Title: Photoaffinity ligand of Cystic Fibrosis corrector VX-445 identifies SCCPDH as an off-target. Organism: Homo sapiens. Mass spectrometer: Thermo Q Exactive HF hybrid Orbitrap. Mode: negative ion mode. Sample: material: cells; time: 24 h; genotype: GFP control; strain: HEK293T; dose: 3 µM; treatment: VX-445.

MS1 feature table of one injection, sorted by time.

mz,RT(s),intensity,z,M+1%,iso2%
179.056,317,9.7e4,1,8,-
225.061,317,2.9e4,-,-,-
331.055,317,2.6e4,-,-,-
230.007,318,9.4e4,-,-,-
214.048,318,2.3e4,-,-,-
208.072,318,2.3e4,-,-,-
397.930,318,2.8e4,-,-,-
196.946,318,2.1e4,-,-,-
565.853,318,3.4e4,-,-,-
532.793,319,5.1e4,-,-,-
481.891,319,3.5e4,-,-,-
616.755,319,3.3e4,-,-,-
649.815,319,2.1e4,-,-,-
700.716,319,2.7e4,-,-,-
784.679,319,2.6e4,1,31,66
835.646,320,2.2e4,1,74,31
130.963,320,4.4e4,-,-,-
112.985,320,1.8e5,-,-,-
129.962,321,1.8e5,-,-,-
845.133,323,4.0e4,-,-,-
842.633,323,1.4e5,-,-,-
970.076,323,4.8e4,-,-,-
760.172,323,4.3e4,-,-,-
929.095,323,3.7e4,-,-,-
1013.056,323,3.1e4,1,61,-
1010.556,323,5.8e4,-,-,-
112.985,323,1.7e5,-,-,-
760.670,323,1.1e5,-,-,-
803.651,323,7.5e4,-,-,-
804.649,323,7.4e4,1,13,-
927.096,323,4.3e4,-,-,-
969.077,323,3.9e4,-,-,-
758.671,324,1.4e5,-,-,-
297.885,324,1.1e5,-,-,-
759.173,324,4.0e4,-,-,-
674.709,324,3.6e4,-,-,-
846.133,324,2.3e4,-,-,-
844.632,324,1.3e5,-,-,-
717.192,324,2.6e4,-,-,-
676.708,324,2.6e4,1,42,-
552.762,324,8.7e4,-,-,-
720.687,324,7.3e4,-,-,-
928.096,324,5.6e4,-,-,-
843.135,324,5.1e4,-,-,-
759.670,324,1.8e5,-,-,-
802.153,324,5.2e4,-,-,-
761.172,324,2.9e4,-,-,-
128.598,324,2.8e4,-,-,-
129.321,324,2.3e4,-,-,-
887.612,325,8.8e4,1,88,-
468.800,325,7.3e4,-,-,-
384.840,325,6.5e4,-,-,-
801.154,325,3.7e4,-,-,-
718.191,325,3.6e4,1,52,-
930.094,325,2.1e4,-,-,-
970.574,325,2.1e5,1,34,-
968.575,325,1.9e5,1,83,-
927.594,325,1.8e5,1,83,41
1011.555,325,1.1e5,1,79,64
926.595,325,9.9e4,-,-,-
845.631,325,6.6e4,1,45,-
885.115,325,4.2e4,-,-,-
971.075,325,3.9e4,2,186,-
636.724,325,8.4e4,-,-,-
844.134,325,6.5e4,-,-,-
761.669,325,4.8e4,1,35,-
961.587,325,2.4e4,-,-,-
886.115,325,5.5e4,1,72,-
803.153,325,3.5e4,-,-,-
972.572,326,6.0e4,1,31,22
1012.057,326,4.6e4,-,-,-
675.709,326,4.9e4,-,-,-
719.690,326,4.6e4,-,-,-
1011.058,326,2.5e4,-,-,-
877.627,328,2.6e4,1,80,-
793.665,329,2.5e4,1,73,-
919.607,329,2.3e4,1,86,-
835.646,329,2.9e4,-,-,-
868.641,329,2.4e4,1,31,60
232.005,329,8.8e4,1,7,-
700.717,329,3.6e4,-,-,-
784.679,330,3.3e4,1,25,57
483.889,330,2.1e4,-,-,-
616.755,330,4.1e4,-,-,-
399.928,330,2.3e4,-,-,-
534.791,330,2.2e4,-,-,-
532.793,331,6.0e4,-,-,-
448.831,331,6.1e4,-,-,-
289.102,331,5.7e4,1,17,-
333.092,331,2.5e4,1,22,-
152.986,331,3.8e4,-,-,-
280.908,332,6.4e4,-,-,-
364.870,332,6.8e4,-,-,-
516.819,332,2.3e4,-,-,-
216.031,332,3.1e4,-,-,-
196.947,332,3.1e4,-,-,-
348.896,334,3.2e4,-,-,-
174.955,334,2.6e4,-,-,-
264.934,334,2.8e4,-,-,-
432.857,334,2.5e4,-,-,-
167.020,334,7.6e4,-,-,-
136.862,335,2.2e4,-,-,-
179.056,335,1.5e5,1,7,-
71.014,335,2.4e4,-,-,-
269.088,335,6.9e4,-,-,-
208.072,335,2.4e4,-,-,-
128.035,335,5.3e4,-,-,-
266.088,335,2.1e4,-,-,-
469.283,336,2.3e4,-,-,-
105.019,336,4.8e4,-,-,-
187.108,336,4.0e4,-,-,-
217.083,337,1.8e5,1,11,-
187.072,337,1.1e5,1,10,-
275.089,337,5.8e4,1,13,-
147.029,337,3.4e4,-,-,-
160.024,337,2.5e4,-,-,-
174.040,337,2.5e4,-,-,-
132.029,337,1.1e5,-,-,-
175.035,337,9.8e4,-,-,-
385.322,337,8.1e4,1,13,-
555.484,337,7.7e4,-,-,-
203.067,337,6.3e4,-,-,-
173.056,337,5.7e4,-,-,-
473.245,337,5.1e4,1,24,-
246.062,337,5.0e4,-,-,-
133.013,337,3.8e4,-,-,-
198.991,337,2.5e4,-,-,-
356.999,337,2.5e4,-,-,-
200.998,337,2.5e4,-,-,-
623.472,337,2.2e4,-,-,-
383.015,337,2.1e4,-,-,-
206.103,337,1.4e5,1,10,-
173.008,337,6.0e4,-,-,-
220.987,337,5.9e4,-,-,-
259.130,337,2.4e4,-,-,-
92.996,338,8.9e4,-,-,-
660.387,338,3.4e4,1,29,-
96.960,338,3.3e4,-,-,-
94.981,338,3.0e4,-,-,-
302.099,338,1.6e5,1,13,-
146.082,338,5.2e4,-,-,-
197.149,338,3.6e4,-,-,-
214.153,338,2.3e4,-,-,-
334.071,338,2.1e4,-,-,-
285.073,338,1.7e5,1,12,-
490.224,338,1.3e5,1,17,-
185.006,338,1.0e5,-,-,-
154.965,338,6.1e4,-,-,-
235.003,338,5.8e4,-,-,-
138.970,338,5.0e4,-,-,-
243.062,338,4.2e4,-,-,-
378.098,338,3.4e4,-,-,-
129.019,338,2.3e4,-,-,-
289.068,338,2.2e4,-,-,-
217.012,339,5.4e4,-,-,-
101.024,339,4.2e4,-,-,-
176.998,339,3.4e4,-,-,-
325.065,339,2.7e4,-,-,-
167.015,339,4.3e4,-,-,-
283.147,339,2.6e4,-,-,-
267.010,339,2.6e4,-,-,-
405.017,339,2.6e4,-,-,-
191.019,339,5.0e4,-,-,-
110.024,339,3.3e4,-,-,-
187.941,339,3.1e4,-,-,-
304.079,339,6.4e4,1,12,-
240.051,339,5.5e4,-,-,-
373.010,339,2.8e4,-,-,-
139.000,339,2.4e4,-,-,-
317.007,339,2.2e4,-,-,-
231.931,340,1.2e5,-,-,-
512.206,340,2.7e4,-,-,-
256.059,340,2.4e4,-,-,-
252.994,340,2.1e4,-,-,-
82.954,340,3.6e4,-,-,-
358.018,340,2.8e4,-,-,-
188.981,340,1.4e5,1,5,-
116.928,340,7.2e4,-,-,-
96.969,340,6.0e4,-,-,-
100.933,340,3.4e4,-,-,-
285.000,340,2.3e4,-,-,-
144.991,340,3.4e4,-,-,-
136.862,340,2.8e4,-,-,-
342.044,341,9.7e4,-,-,-
146.987,341,2.2e4,-,-,-
291.007,341,3.5e4,-,-,-
241.010,341,3.2e4,-,-,-
323.013,341,3.1e4,-,-,-
368.999,341,2.3e4,-,-,-
339.008,341,2.2e4,-,-,-
130.992,341,2.9e4,-,-,-
194.988,341,2.2e4,-,-,-
308.998,341,2.9e4,-,-,-
226.995,341,2.8e4,-,-,-
152.996,341,2.5e4,-,-,-
78.959,341,2.3e4,-,-,-
170.987,342,3.5e4,-,-,-
276.991,343,2.1e4,-,-,-
106.041,343,4.6e4,-,-,-
192.989,343,2.3e4,-,-,-
